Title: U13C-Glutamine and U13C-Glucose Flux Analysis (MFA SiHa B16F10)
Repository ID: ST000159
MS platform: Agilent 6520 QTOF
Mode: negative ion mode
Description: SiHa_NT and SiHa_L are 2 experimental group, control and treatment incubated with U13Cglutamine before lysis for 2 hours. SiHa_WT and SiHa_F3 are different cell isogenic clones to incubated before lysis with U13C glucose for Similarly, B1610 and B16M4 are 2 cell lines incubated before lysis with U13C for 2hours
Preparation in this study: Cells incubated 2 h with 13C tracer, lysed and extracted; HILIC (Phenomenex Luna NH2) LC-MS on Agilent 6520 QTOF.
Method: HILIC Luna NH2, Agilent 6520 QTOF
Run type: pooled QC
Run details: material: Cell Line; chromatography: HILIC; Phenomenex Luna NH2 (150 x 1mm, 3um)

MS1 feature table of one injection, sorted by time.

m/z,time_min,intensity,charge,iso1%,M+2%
297.156,27.38,2.2e3,-,-,-
515.177,27.38,2.0e3,-,-,-
281.251,27.38,1.8e3,-,-,-
433.294,27.40,1.9e3,-,-,-
261.131,27.40,1.9e3,-,-,-
314.882,27.40,1.5e3,-,-,-
418.250,27.40,1.4e3,-,-,-
150.939,27.40,1.3e3,-,-,-
581.360,27.40,1.2e3,-,-,-
494.956,27.40,1.2e3,-,-,-
673.365,27.40,1.2e3,-,-,-
275.886,27.42,2.7e3,-,-,-
277.121,27.43,1.4e3,-,-,-
296.888,27.43,1.4e3,-,-,-
192.071,27.45,2.9e3,-,-,-
449.286,27.45,1.9e3,-,-,-
235.112,27.45,1.4e3,-,-,-
313.989,27.45,1.4e3,-,-,-
491.303,27.45,1.2e3,-,-,-
314.890,27.47,1.3e3,-,-,-
288.911,27.48,1.8e3,-,-,-
596.795,27.48,1.4e3,-,-,-
363.204,27.48,1.2e3,-,-,-
210.923,27.52,3.1e3,-,-,-
259.926,27.52,2.6e3,-,-,-
263.108,27.52,1.5e3,-,-,-
519.111,27.52,1.3e3,-,-,-
404.234,27.53,1.6e3,-,-,-
404.986,27.53,1.3e3,-,-,-
347.099,27.53,1.2e3,-,-,-
288.916,27.55,2.2e3,-,-,-
377.198,27.55,1.4e3,-,-,-
304.171,27.57,1.5e3,-,-,-
379.253,27.57,1.5e3,-,-,-
476.296,27.57,1.2e3,-,-,-
195.037,27.58,2.8e3,-,-,-
276.880,27.58,2.1e3,-,-,-
413.827,27.60,3.3e3,-,-,-
318.151,27.60,2.0e3,-,-,-
168.965,27.60,1.8e3,-,-,-
